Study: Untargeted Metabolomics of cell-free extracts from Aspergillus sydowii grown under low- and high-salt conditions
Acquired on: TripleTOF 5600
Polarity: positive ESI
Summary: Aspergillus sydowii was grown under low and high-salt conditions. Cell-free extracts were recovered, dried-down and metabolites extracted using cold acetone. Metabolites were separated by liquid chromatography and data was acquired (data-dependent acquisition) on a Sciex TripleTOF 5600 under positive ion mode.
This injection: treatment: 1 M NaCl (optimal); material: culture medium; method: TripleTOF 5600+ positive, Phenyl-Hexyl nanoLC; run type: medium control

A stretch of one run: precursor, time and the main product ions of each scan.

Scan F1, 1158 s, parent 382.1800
382.1831 | 100.0
138.0492 | 58.8
286.1710 | 15.7
220.1293 | 11.0
349.1750 | 8.2
123.1149 | 8.0
124.1170 | 7.7
336.2124 | 4.8
364.2091 | 3.2
364.2791 | 3.2
337.1570 | 3.1
138.1315 | 2.7
137.0591 | 2.7
164.0596 | 2.2
365.2990 | 2.2
318.1950 | 2.0
109.1077 | 1.8
364.1977 | 1.1

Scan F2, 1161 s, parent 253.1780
235.1694 | 100.0
235.1405 | 78.1
199.1447 | 12.8
207.1072 | 11.5
217.1734 | 9.8
123.1161 | 8.9
183.1399 | 8.7
165.1320 | 8.6
193.0982 | 8.5
189.1681 | 7.7
197.1534 | 7.5
161.1329 | 7.5
233.1338 | 7.3
109.0655 | 6.7
157.1132 | 6.4
217.1975 | 6.3
195.1449 | 6.0
135.1197 | 5.9

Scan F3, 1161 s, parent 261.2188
218.1450 | 100.0
220.1604 | 80.4
217.1399 | 23.1
219.1564 | 11.7
173.0128 | 10.0
243.2151 | 9.5
157.0363 | 8.6
233.1736 | 7.2
201.1305 | 6.9
135.0614 | 5.7
91.0556 | 5.5
173.1341 | 4.8
215.0699 | 4.3
243.1678 | 4.0
243.1107 | 4.0
159.1218 | 3.7
201.8874 | 3.6
105.0338 | 3.2

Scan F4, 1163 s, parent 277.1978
217.1416 | 100.0
219.1590 | 30.1
117.0729 | 29.7
187.0985 | 17.0
259.2124 | 12.9
188.9959 | 7.3
149.1378 | 6.0
259.1488 | 5.7
161.1408 | 5.6
241.1858 | 5.5
173.0065 | 5.2
149.0276 | 4.9
129.0720 | 4.5
217.0921 | 3.9
191.1413 | 3.7
75.0299 | 3.5
149.0761 | 3.2
163.1097 | 2.3

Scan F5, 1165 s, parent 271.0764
254.0803 | 100.0
239.0545 | 33.4
253.1934 | 26.2
229.2179 | 16.1
253.1397 | 9.8
160.0477 | 7.8
211.1465 | 7.5
183.0625 | 7.0
133.0997 | 6.3
173.1297 | 6.3
225.1669 | 6.2
235.2045 | 5.3
119.0896 | 5.2
229.0356 | 5.2
197.1497 | 4.8
227.0897 | 4.1
129.0726 | 3.9
197.1354 | 3.9

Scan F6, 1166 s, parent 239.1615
221.0894 | 100.0
219.1403 | 63.6
193.0463 | 33.5
221.1622 | 33.3
219.1579 | 30.6
221.1457 | 23.1
179.0879 | 13.8
109.1196 | 10.8
105.0320 | 10.6
165.0079 | 4.4
119.1003 | 3.8

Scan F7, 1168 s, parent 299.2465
283.0497 | 100.0
281.2420 | 89.3
299.2448 | 31.9
263.2254 | 16.7
279.2310 | 9.2
281.0490 | 9.0
257.2567 | 6.8
261.2283 | 6.5
281.1775 | 6.3
195.0230 | 5.2
281.1530 | 5.2
186.9991 | 5.1
245.2177 | 5.1
239.1896 | 5.0
109.1013 | 4.6
253.1870 | 4.1
130.9370 | 3.9
267.0276 | 3.7

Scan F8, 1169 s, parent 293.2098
275.2018 | 100.0
171.1003 | 30.8
257.1858 | 17.2
125.0954 | 13.8
133.0993 | 11.1
99.0805 | 10.1
145.0972 | 7.7
137.0939 | 7.5
219.1356 | 6.3
275.1586 | 5.3
151.1165 | 5.3
265.1781 | 5.2
147.1145 | 5.2
247.2056 | 5.1
247.2180 | 5.1
135.0832 | 5.0
239.1839 | 5.0
219.1799 | 4.8

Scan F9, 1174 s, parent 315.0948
279.2308 | 100.0
223.0654 | 64.1
281.0522 | 32.8
207.0333 | 31.5
297.2434 | 26.7
133.0665 | 25.8
297.1874 | 17.6
261.2241 | 13.1
209.1586 | 13.1
243.2072 | 12.7
280.2006 | 12.4
241.1738 | 10.7
259.1123 | 10.4
203.0514 | 10.1
215.1680 | 9.7
227.1654 | 7.8
227.0661 | 7.3
149.1307 | 7.3

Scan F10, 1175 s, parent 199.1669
111.1174 | 100.0
199.1669 | 91.7
69.0719 | 51.4
181.1233 | 13.1
157.9766 | 12.2
163.1487 | 9.9
157.9660 | 7.3
97.0992 | 5.8
157.0549 | 4.9
111.0431 | 4.1
171.0775 | 3.8
183.0843 | 2.6
97.1145 | 1.9
83.0876 | 1.8

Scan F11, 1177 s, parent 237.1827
219.1570 | 100.0
217.1411 | 77.3
237.1794 | 21.2
177.1656 | 4.8
91.0544 | 3.5
149.0787 | 3.4
135.0628 | 2.8
201.1667 | 2.7
117.0682 | 1.5
159.1205 | 1.5
163.1644 | 1.4
219.9690 | 1.2
219.2163 | 1.2
179.1443 | 1.1
193.1549 | 1.1
219.8142 | 1.1
195.1106 | 1.0
189.1049 | 1.0

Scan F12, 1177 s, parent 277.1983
217.1405 | 100.0
219.1513 | 42.2
117.0739 | 16.9
135.1071 | 10.1
259.2059 | 9.8
121.0985 | 7.2
135.0665 | 6.1
75.0263 | 5.3
149.0905 | 4.2
259.1382 | 4.2
221.1392 | 3.9
159.1257 | 3.3
147.1237 | 3.2
235.1717 | 2.7
187.0967 | 2.4
241.1862 | 2.0
93.0405 | 1.7
207.1371 | 1.2

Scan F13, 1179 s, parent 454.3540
454.3531 | 100.0
270.2791 | 19.6
288.2886 | 10.1
436.3103 | 6.9
211.0960 | 2.6
296.1788 | 2.5
366.1531 | 2.1
244.2609 | 1.6
219.1370 | 1.4
266.0565 | 1.3
237.1490 | 1.1
227.0368 | 1.0
334.1523 | 1.0
252.1182 | 1.0
314.1911 | 1.0
214.0397 | 0.8
349.1949 | 0.8
244.2749 | 0.6

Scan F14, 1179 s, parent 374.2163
374.2173 | 100.0
358.0712 | 69.7
160.0959 | 23.5
268.9977 | 22.4
256.1581 | 20.5
269.9938 | 16.6
288.1810 | 10.4
267.9990 | 10.0
124.1092 | 9.8
356.2770 | 8.3
87.0448 | 6.9
270.0111 | 5.9
293.2075 | 4.9
282.0304 | 4.8
288.1687 | 4.2
156.1411 | 3.9
123.1231 | 3.8
311.1968 | 3.5

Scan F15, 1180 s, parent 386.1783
225.1118 | 100.0
368.2957 | 5.8
340.1865 | 5.3
297.1342 | 5.0
281.1367 | 4.4
368.1259 | 3.5
299.1049 | 3.4
296.1161 | 3.4
350.3078 | 2.9
282.0529 | 2.9
112.0780 | 2.6
81.0701 | 2.5
151.0885 | 2.4
340.1605 | 2.4
208.0269 | 2.3
351.2511 | 2.0
216.1258 | 1.9
323.1881 | 1.9

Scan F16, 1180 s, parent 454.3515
454.3548 | 100.0
270.2791 | 13.0
288.2898 | 11.4
211.0973 | 4.1
366.1660 | 3.0
362.1705 | 2.6
226.0467 | 2.3
367.1669 | 1.9
266.0566 | 1.6
296.1889 | 1.3
452.8293 | 1.2
252.1919 | 1.2
408.1622 | 1.2
228.1121 | 1.2
366.1403 | 1.1
355.2219 | 1.1
349.1647 | 1.1
401.2326 | 0.8

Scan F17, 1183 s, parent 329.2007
311.2084 | 100.0
213.1135 | 77.2
293.1967 | 73.7
294.2118 | 65.1
276.1998 | 50.0
185.0822 | 45.3
271.1595 | 33.1
174.9917 | 31.8
271.2654 | 30.8
237.2191 | 25.7
277.2169 | 22.8
311.2575 | 21.4
271.1465 | 20.2
127.0355 | 16.5
237.1278 | 14.0
167.0739 | 13.1
219.2150 | 12.7
311.1641 | 12.5

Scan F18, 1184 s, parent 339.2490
339.2528 | 100.0
283.1442 | 25.7
251.1636 | 24.5
321.2294 | 11.6
239.1194 | 10.1
293.2246 | 9.2
295.1840 | 5.9
303.2411 | 5.9
321.2720 | 4.7
195.1008 | 4.6
303.1839 | 4.3
277.1841 | 4.3
277.1707 | 3.7
295.2327 | 3.3
303.2280 | 2.9
275.2145 | 2.9
279.1564 | 2.8
265.0450 | 2.7

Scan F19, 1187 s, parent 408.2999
355.2628 | 100.0
373.2717 | 50.6
337.2560 | 28.8
367.1505 | 10.8
113.0602 | 10.4
145.1234 | 6.8
203.1638 | 5.0
349.1648 | 4.2
319.2497 | 3.1
87.0793 | 3.0
261.1989 | 2.7
391.2871 | 2.7
362.1537 | 2.5
285.2174 | 2.0
391.2543 | 2.0
173.1518 | 1.9
241.2017 | 1.7
240.0432 | 1.5

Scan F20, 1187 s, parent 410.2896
410.2861 | 100.0
156.1378 | 13.9
357.2648 | 8.3
310.1924 | 6.1
270.1679 | 6.1
100.0722 | 4.9
56.0515 | 3.7
138.1283 | 2.7
375.2859 | 2.7
364.1461 | 1.8
142.1217 | 1.7
184.0773 | 1.3
369.1588 | 0.9
310.2089 | 0.8
239.0551 | 0.7

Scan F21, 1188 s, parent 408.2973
355.2650 | 100.0
373.2715 | 47.8
113.0596 | 32.7
145.1217 | 28.3
391.2666 | 23.8
203.1655 | 21.2
337.2516 | 20.2
367.1899 | 14.3
337.2726 | 11.3
261.1946 | 8.1
362.1595 | 7.7
362.1829 | 6.6
117.0947 | 6.6
69.0705 | 6.3
319.2448 | 5.8
391.2918 | 5.2
367.1355 | 5.1
173.1472 | 4.9

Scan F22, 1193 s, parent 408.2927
113.0613 | 100.0
391.2760 | 37.7
117.0866 | 19.8
203.1690 | 17.0
362.1637 | 15.1
189.1122 | 13.1
87.0801 | 10.4
257.1766 | 10.2
337.2457 | 8.7
59.0526 | 7.3
203.1566 | 6.8
391.2522 | 6.3
391.2990 | 6.3
367.1302 | 6.1
145.1185 | 5.7
69.0691 | 4.0
143.1005 | 3.8
141.0924 | 3.8

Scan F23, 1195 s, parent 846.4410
415.2137 | 100.0
119.0865 | 55.6
135.0805 | 25.0
281.1417 | 24.1
147.0641 | 4.1
397.2056 | 3.4
295.1266 | 2.7
133.0648 | 2.6
277.1206 | 1.6
129.0538 | 1.5
173.1039 | 1.0

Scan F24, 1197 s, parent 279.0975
149.0237 | 100.0
279.0966 | 86.1
205.0861 | 10.4
219.1505 | 7.1
227.0863 | 4.2
221.1600 | 3.9
261.2150 | 3.3
135.0811 | 2.9
207.0095 | 2.2
201.0529 | 2.2
160.0446 | 2.0
165.0879 | 1.6
107.0846 | 1.6
149.0988 | 1.3

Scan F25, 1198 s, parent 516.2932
102.0924 | 100.0
60.0468 | 78.6
102.1280 | 46.3
382.0856 | 42.7
470.1425 | 32.1
334.0451 | 30.9
470.1182 | 30.5
516.2873 | 28.8
119.0854 | 28.4
355.2325 | 21.2
135.0802 | 19.7
336.0504 | 19.4
259.0666 | 17.0
185.0074 | 16.8
249.0354 | 16.7
305.0338 | 14.8
499.3884 | 14.2
278.0386 | 14.1

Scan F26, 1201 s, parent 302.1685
225.0906 | 100.0
123.1171 | 23.3
258.0811 | 18.2
84.0474 | 13.0
197.0962 | 12.0
170.1141 | 9.6
125.0992 | 7.0
83.0508 | 5.7
277.0408 | 5.7
261.0767 | 5.5
261.0977 | 4.6
122.1118 | 4.4
86.0591 | 4.2
123.1308 | 3.8
256.1251 | 3.6
284.1800 | 2.9
56.0664 | 2.6
140.1173 | 2.0

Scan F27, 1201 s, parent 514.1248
225.0937 | 100.0
261.0214 | 96.0
497.3763 | 83.4
226.0952 | 52.6
468.1391 | 48.8
239.1116 | 48.2
262.0291 | 48.1
169.9664 | 45.6
274.0287 | 42.9
133.0865 | 41.5
173.9646 | 35.4
119.0882 | 32.4
248.0099 | 31.7
245.9898 | 30.1
240.1201 | 29.7
177.0896 | 29.3
468.2083 | 29.1
468.1526 | 24.9

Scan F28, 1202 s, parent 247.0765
247.0797 | 100.0
155.0149 | 21.0
245.1743 | 16.6
219.1740 | 4.9
188.0106 | 4.8
191.1055 | 4.1
205.1196 | 3.9
91.0558 | 3.4
206.0278 | 3.2
229.1918 | 2.9
229.1610 | 2.4
147.0838 | 2.2
105.0305 | 2.2
175.1597 | 1.8
159.0393 | 1.7
158.9787 | 1.6
229.1129 | 1.6
201.1277 | 1.5

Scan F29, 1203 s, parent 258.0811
258.0815 | 100.0
221.0965 | 17.7
193.1062 | 6.5
241.1830 | 4.1
171.0049 | 4.0
223.1718 | 3.1
222.0875 | 2.5
177.1624 | 1.8
247.0368 | 1.6
105.0357 | 1.4
62.0621 | 1.1
105.0275 | 1.0
184.9991 | 0.9
139.0300 | 0.8
241.1121 | 0.5

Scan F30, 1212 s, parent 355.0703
355.0689 | 100.0
266.9993 | 47.2
337.2189 | 11.9
271.1471 | 8.1
73.0480 | 5.7
212.1458 | 4.6
337.1516 | 4.1
57.0699 | 3.7
319.2303 | 3.2
309.1658 | 3.1
299.1614 | 3.1
253.0481 | 2.8
250.9607 | 2.8
203.1091 | 2.6
337.2585 | 2.5
319.2135 | 2.4
319.2552 | 2.4
299.1290 | 2.3
